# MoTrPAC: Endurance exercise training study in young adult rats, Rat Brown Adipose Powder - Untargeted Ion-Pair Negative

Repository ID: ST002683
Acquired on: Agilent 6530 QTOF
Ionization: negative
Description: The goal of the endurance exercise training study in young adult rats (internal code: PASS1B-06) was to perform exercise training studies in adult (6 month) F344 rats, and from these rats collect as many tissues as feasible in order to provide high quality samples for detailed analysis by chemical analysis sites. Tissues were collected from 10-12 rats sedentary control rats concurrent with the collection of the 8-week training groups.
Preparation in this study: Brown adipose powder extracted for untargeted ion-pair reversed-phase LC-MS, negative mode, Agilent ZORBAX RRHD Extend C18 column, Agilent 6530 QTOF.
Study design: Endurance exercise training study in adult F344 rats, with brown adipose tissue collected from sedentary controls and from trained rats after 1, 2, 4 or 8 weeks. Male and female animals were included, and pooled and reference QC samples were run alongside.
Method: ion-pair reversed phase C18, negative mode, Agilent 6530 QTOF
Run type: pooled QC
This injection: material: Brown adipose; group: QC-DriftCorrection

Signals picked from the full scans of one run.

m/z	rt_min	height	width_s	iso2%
563.272	15.24	9.1e3	5	-
506.291	15.24	8.6e3	5	-
735.336	15.24	7.6e3	4	-
425.258	15.24	7.5e3	5	-
458.349	15.24	6.9e3	6	-
604.362	15.24	6.8e3	6	-
820.313	15.24	5.4e3	4	-
838.269	15.24	4.7e3	4	-
801.234	15.24	4.4e3	5	-
549.320	15.24	4.3e3	5	-
648.251	15.24	4.2e3	4	-
461.322	15.24	4.0e3	7	-
757.382	15.24	3.9e3	7	-
543.327	15.24	3.6e3	6	-
793.427	15.24	3.3e3	6	-
905.292	15.24	3.2e3	4	-
856.374	15.24	3.0e3	4	-
843.325	15.24	2.5e3	5	-
586.320	15.24	2.2e3	12	-
790.448	15.24	2.2e3	5	-
461.365	15.24	2.2e3	6	-
668.315	15.25	1.0e4	5	-
585.304	15.25	8.8e3	4	-
652.385	15.25	7.3e3	6	-
753.292	15.25	6.6e3	5	-
924.371	15.25	6.5e3	5	-
469.285	15.25	5.3e3	4	-
460.284	15.25	4.3e3	4	-
638.369	15.25	3.8e3	5	-
797.414	15.25	3.3e3	10	-
641.337	15.25	3.1e3	9	-
798.407	15.25	2.9e3	7	-
398.327	15.25	2.8e3	5	-
799.423	15.25	2.8e3	9	-
566.501	15.25	2.4e3	5	-
526.460	15.25	2.4e3	5	-
973.626	15.27	4.8e3	4	-
707.212	15.27	3.9e3	5	-
655.359	15.27	3.8e3	5	-
633.354	15.27	2.7e3	4	-
513.313	15.27	2.5e3	5	-
725.398	15.27	2.5e3	7	-
1078.669	15.29	8.0e3	4	-
362.195	15.29	6.0e3	5	-
534.282	15.29	6.0e3	6	-
359.220	15.29	5.6e3	5	-
622.234	15.29	5.2e3	5	-
1019.651	15.29	4.9e3	6	-
528.474	15.29	4.2e3	13	-
515.276	15.29	2.9e3	6	-
493.258	15.29	2.8e3	5	-
1117.566	15.29	2.8e3	5	-
812.396	15.29	2.5e3	9	-
739.409	15.29	2.3e3	4	-
540.332	15.30	9.3e3	5	-
1032.588	15.30	7.5e3	5	23
143.992	15.30	4.9e3	13	-
437.291	15.30	4.5e3	4	-
718.356	15.30	3.5e3	7	-
1131.679	15.30	3.1e3	5	-
740.432	15.30	3.1e3	11	-
382.295	15.30	2.9e3	4	-
385.271	15.30	2.7e3	5	-
521.309	15.30	2.6e3	11	-
905.565	15.30	2.5e3	6	-
792.480	15.30	2.1e3	12	-
741.387	15.32	1.1e4	5	-
309.205	15.32	9.8e3	5	-
1134.659	15.32	5.2e3	6	-
806.501	15.32	4.4e3	8	39
820.516	15.32	4.1e3	8	-
721.326	15.32	3.7e3	11	-
753.392	15.32	3.4e3	17	-
530.303	15.32	3.1e3	4	-
724.303	15.32	2.7e3	8	-
353.217	15.32	2.4e3	22	-
472.233	15.34	9.9e3	5	-
950.387	15.34	5.5e3	6	-
743.409	15.34	2.8e3	15	-
765.388	15.34	2.3e3	5	-
502.374	15.34	2.2e3	7	-
696.409	15.34	2.2e3	10	-
897.232	15.35	9.8e3	10	13
1045.667	15.35	7.8e3	6	24
1004.338	15.35	7.3e3	8	20
381.247	15.35	4.4e3	9	-
568.348	15.35	3.3e3	7	-
710.424	15.35	3.3e3	7	-
1067.651	15.35	2.9e3	5	-
265.217	15.35	2.4e3	4	-
390.312	15.35	2.4e3	37	-
1152.634	15.35	2.3e3	4	-
583.257	15.35	2.2e3	4	-
982.674	15.35	2.2e3	4	-
161.093	15.35	2.1e3	14	-
424.345	15.35	2.1e3	7	-
572.317	15.37	9.2e3	6	-
351.221	15.37	7.4e3	5	-
624.318	15.37	7.3e3	5	-
669.373	15.37	6.2e3	10	-
755.404	15.37	6.2e3	6	-
982.208	15.37	5.9e3	10	-
484.365	15.37	5.7e3	7	-
684.300	15.37	4.4e3	5	-
487.340	15.37	4.0e3	7	-
1067.187	15.37	4.0e3	6	-
713.402	15.37	3.8e3	5	-
681.371	15.37	3.8e3	10	-
666.396	15.37	3.5e3	7	-
751.371	15.37	3.4e3	4	-
569.346	15.37	3.1e3	9	-
811.430	15.37	3.1e3	7	-
678.399	15.37	2.8e3	12	-
534.323	15.37	2.6e3	4	-
1152.165	15.37	2.5e3	6	-
712.435	15.37	2.1e3	8	-
742.273	15.37	2.1e3	5	-
321.211	15.39	1.0e4	4	-
683.389	15.39	8.2e3	5	-
1058.604	15.39	7.0e3	5	-
680.414	15.39	5.5e3	6	-
753.429	15.39	4.0e3	4	-
690.433	15.39	2.6e3	5	-
733.227	15.40	1.0e4	7	-
957.595	15.40	7.6e3	5	-
818.205	15.40	6.7e3	6	-
1143.581	15.40	4.5e3	4	-
541.291	15.40	4.5e3	5	-
903.182	15.40	3.7e3	7	-
609.350	15.40	3.1e3	4	-
363.222	15.40	2.9e3	5	-
561.357	15.40	2.5e3	57	-
1064.554	15.40	2.2e3	5	-
556.311	15.40	2.1e3	7	-
1078.668	15.42	9.3e3	6	22
1030.353	15.42	8.0e3	8	21
622.341	15.42	7.8e3	4	-
1104.685	15.42	6.0e3	5	-
1084.620	15.42	5.7e3	5	-
665.341	15.42	5.6e3	7	-
662.365	15.42	5.3e3	6	-
666.358	15.42	3.7e3	4	-
671.351	15.42	3.4e3	5	-
988.160	15.42	3.0e3	7	-
1169.596	15.42	2.9e3	4	-
613.289	15.42	2.1e3	5	-
435.253	15.44	5.5e3	7	-
696.444	15.44	5.3e3	5	-
1163.648	15.44	4.1e3	7	28
769.421	15.44	4.0e3	9	48
498.248	15.44	3.8e3	8	-
835.427	15.44	3.4e3	5	-
1189.663	15.44	3.1e3	5	-
633.353	15.44	2.8e3	6	-
726.452	15.44	2.3e3	8	-
694.416	15.44	2.2e3	7	-
1052.335	15.44	2.2e3	9	-
753.292	15.45	9.6e3	7	-
774.566	15.45	8.2e3	4	-
699.419	15.45	7.4e3	6	-
923.247	15.45	6.7e3	7	-
507.442	15.45	6.5e3	4	-
395.248	15.45	6.4e3	5	-
748.551	15.45	5.6e3	5	-
814.364	15.45	5.1e3	6	-
1008.225	15.45	5.0e3	6	-
821.434	15.45	5.0e3	5	-
697.362	15.45	3.9e3	6	-
1093.200	15.45	3.3e3	6	-
529.431	15.45	2.9e3	12	-
524.309	15.45	2.8e3	7	-
420.198	15.45	2.6e3	6	-
713.390	15.45	2.6e3	5	-
417.224	15.45	2.5e3	6	-
506.318	15.45	2.3e3	8	-
571.854	15.47	5.3e3	6	-
785.413	15.47	4.6e3	9	27
848.580	15.47	4.6e3	6	-
656.832	15.47	4.2e3	5	-
822.572	15.47	4.2e3	4	-
677.455	15.47	3.8e3	4	-
435.129	15.47	2.7e3	4	-
923.527	15.47	2.4e3	28	-
457.401	15.47	2.2e3	5	-
511.305	15.49	5.6e3	5	-
655.473	15.49	3.6e3	4	-
603.435	15.49	3.3e3	6	-
656.475	15.49	2.9e3	3	-
921.514	15.49	2.4e3	21	-
680.379	15.49	2.3e3	5	-
315.234	15.49	2.2e3	4	-
494.213	15.49	2.2e3	4	-
413.292	15.50	7.0e3	4	-
1094.651	15.52	8.3e3	5	18
1109.186	15.52	6.6e3	7	-
439.275	15.52	5.9e3	5	-
571.338	15.52	4.9e3	7	-
1120.667	15.52	4.4e3	5	25
640.349	15.52	4.0e3	6	-
1179.631	15.52	3.6e3	5	-
297.244	15.52	3.2e3	5	-
1024.209	15.54	9.4e3	7	-
241.217	15.54	8.2e3	6	-
766.303	15.54	4.3e3	6	-
763.327	15.54	3.3e3	5	-
757.416	15.54	3.2e3	4	-
707.390	15.54	2.5e3	13	-
654.364	15.54	2.3e3	6	-
313.170	15.54	2.1e3	23	-
521.262	15.55	9.9e3	5	-
740.470	15.55	5.2e3	7	-
1058.593	15.55	4.4e3	5	-
483.301	15.55	4.3e3	6	-
708.443	15.55	4.1e3	8	-
1194.162	15.55	3.8e3	7	-
518.289	15.55	3.1e3	6	-
526.459	15.55	2.2e3	10	-
725.392	15.57	7.2e3	6	27
606.239	15.57	6.0e3	6	-
691.217	15.57	5.2e3	4	-
925.538	15.57	4.5e3	6	-
776.192	15.57	3.8e3	5	-
711.415	15.57	3.0e3	9	-
1110.188	15.57	2.8e3	6	-
828.424	15.57	2.7e3	10	-
527.327	15.57	2.7e3	6	-
499.280	15.57	2.1e3	6	-
538.350	15.59	9.5e3	8	-
470.214	15.59	6.1e3	4	-
798.566	15.59	5.8e3	4	-
467.239	15.59	5.3e3	4	-
473.188	15.59	5.3e3	4	-
485.144	15.59	4.9e3	4	-
824.586	15.59	3.0e3	8	-
504.310	15.59	2.8e3	5	-
782.569	15.59	2.7e3	4	-
861.172	15.59	2.6e3	5	-
714.431	15.59	2.4e3	4	-
965.526	15.59	2.2e3	29	-
487.141	15.59	2.2e3	4	-
489.274	15.59	2.2e3	4	-
623.416	15.60	1.0e4	7	13
609.350	15.60	6.1e3	6	-
737.488	15.60	4.4e3	5	-
358.296	15.60	3.3e3	4	-
475.287	15.60	3.0e3	5	-
708.395	15.60	2.6e3	9	-
796.260	15.60	2.5e3	5	-
771.435	15.60	2.2e3	8	-
445.331	15.60	2.2e3	14	-
685.368	15.62	8.1e3	6	-
466.294	15.62	6.9e3	6	-
631.260	15.62	6.5e3	5	-
594.342	15.62	6.2e3	7	-
716.238	15.62	5.4e3	6	-
622.372	15.62	5.0e3	9	-
537.284	15.62	4.6e3	5	-
909.544	15.62	4.2e3	11	24
757.427	15.62	3.9e3	6	-
801.214	15.62	3.6e3	5	-
546.288	15.62	3.5e3	6	-
520.312	15.62	3.3e3	5	-
886.192	15.62	2.6e3	4	-
723.378	15.62	2.4e3	11	-
606.377	15.62	2.3e3	8	-
976.305	15.62	2.2e3	6	-
1056.147	15.62	2.2e3	5	-
906.565	15.62	2.1e3	8	-
905.518	15.62	2.1e3	32	-
769.458	15.62	2.1e3	9	-
605.455	15.63	6.2e3	3	-
475.245	15.63	4.4e3	5	-
784.360	15.63	3.0e3	8	-
656.316	15.65	5.3e3	7	-
717.233	15.65	4.9e3	7	-
911.247	15.65	3.6e3	8	-
650.370	15.65	2.8e3	13	-
741.292	15.65	2.6e3	7	-
62.987	15.65	2.3e3	28	-
443.239	15.67	9.7e3	5	-
788.581	15.67	9.4e3	4	-
663.458	15.67	8.6e3	5	16
461.144	15.67	8.5e3	6	44
866.576	15.67	7.5e3	9	-
547.277	15.67	6.9e3	6	-
449.188	15.67	6.9e3	6	-
883.676	15.67	6.3e3	4	-
774.565	15.67	4.7e3	5	-
826.271	15.67	4.6e3	6	-
632.257	15.67	4.5e3	6	-
576.364	15.67	4.4e3	5	-
802.211	15.67	3.9e3	7	-
887.189	15.67	2.8e3	6	-
601.482	15.67	2.4e3	4	-
996.224	15.67	2.2e3	7	-
800.579	15.67	2.1e3	7	-
666.431	15.68	7.8e3	5	-
609.526	15.68	5.5e3	6	-
954.528	15.68	4.9e3	10	-
680.297	15.68	4.3e3	6	-
1124.482	15.68	3.1e3	7	-
1039.506	15.68	3.1e3	8	-
1086.793	15.68	3.1e3	5	-
678.393	15.68	2.7e3	5	-
543.439	15.68	2.5e3	5	-
458.169	15.68	2.5e3	6	-
528.217	15.68	2.5e3	5	-
531.191	15.68	2.4e3	5	-
521.457	15.68	2.4e3	5	-
748.436	15.68	2.1e3	6	-
567.343	15.70	2.5e3	8	-
765.274	15.70	2.2e3	4	-
664.409	15.70	2.2e3	12	-
785.446	15.70	2.1e3	7	-
741.809	15.72	9.5e3	17	-
508.306	15.72	8.4e3	5	-
626.349	15.72	4.7e3	5	-
416.284	15.72	4.3e3	4	-
727.416	15.72	2.2e3	5	-
868.063	15.72	2.2e3	21	-
441.322	15.73	6.6e3	6	-
631.471	15.73	3.3e3	4	-
390.311	15.73	2.5e3	7	-
411.252	15.75	1.0e4	5	-
565.288	15.75	5.0e3	4	-
384.313	15.75	3.6e3	5	-
450.299	15.75	3.3e3	4	-
735.242	15.75	2.9e3	6	-
387.286	15.75	2.7e3	6	-
889.521	15.75	2.6e3	14	-
895.566	15.75	2.5e3	12	-
905.198	15.75	2.2e3	5	-
540.367	15.77	6.2e3	6	-
805.440	15.77	5.6e3	4	30
852.612	15.77	5.5e3	4	-
706.312	15.77	3.8e3	5	-
623.341	15.77	2.6e3	4	-
952.526	15.77	2.6e3	12	-
409.267	15.77	2.2e3	6	-
867.537	15.78	1.0e4	9	-
1180.194	15.78	6.4e3	8	-
1108.716	15.78	6.3e3	5	-
667.356	15.78	5.7e3	9	-
864.561	15.78	4.8e3	9	-
522.321	15.78	4.2e3	7	-
1193.692	15.78	3.9e3	5	-
951.547	15.78	2.8e3	18	-
1010.240	15.80	1.0e4	7	14
1095.218	15.80	8.6e3	7	-
664.384	15.80	5.0e3	6	-
495.280	15.80	3.7e3	4	-
790.592	15.80	3.3e3	6	-
763.405	15.80	2.5e3	8	-
741.432	15.80	2.2e3	5	-
834.527	15.80	2.1e3	9	-
349.236	15.82	4.1e3	6	-
352.211	15.82	3.5e3	5	-
472.243	15.82	2.3e3	9	-
974.384	15.83	3.8e3	6	-
613.337	15.83	2.3e3	6	-
1059.361	15.83	2.1e3	5	-
486.877	15.85	1.0e4	23	-
596.356	15.85	5.4e3	6	22
671.384	15.85	3.7e3	5	-
602.348	15.87	1.0e4	5	-
701.400	15.87	7.7e3	6	-
610.373	15.87	7.5e3	7	19
569.359	15.87	6.3e3	7	-
1081.719	15.87	5.7e3	18	-
698.425	15.87	3.5e3	5	-
893.549	15.87	2.6e3	13	-
566.381	15.87	2.3e3	10	-
1122.994	15.87	2.1e3	19	-
571.854	15.88	1.1e4	22	-
656.832	15.88	1.0e4	18	-
401.899	15.88	8.9e3	23	-
826.787	15.88	8.7e3	18	-
911.765	15.88	8.1e3	9	-
755.446	15.88	6.9e3	6	28
712.440	15.88	6.8e3	6	-
316.921	15.88	4.8e3	22	-
692.448	15.88	4.4e3	6	-
800.392	15.88	4.2e3	5	-
931.523	15.88	2.7e3	9	-
450.300	15.88	2.6e3	6	-
877.499	15.88	2.6e3	5	-
786.378	15.88	2.6e3	4	-
680.416	15.88	2.6e3	9	-
891.537	15.88	2.6e3	14	-
885.370	15.88	2.3e3	5	-
970.348	15.88	2.2e3	5	-
996.742	15.90	6.3e3	18	-
1166.696	15.90	4.4e3	18	-
231.943	15.90	4.2e3	24	-
250.145	15.90	4.1e3	6	-
907.531	15.90	3.1e3	26	-
656.473	15.90	2.9e3	11	-
62.987	15.90	2.5e3	25	-
481.124	15.90	2.4e3	24	-
651.078	15.90	2.3e3	22	-
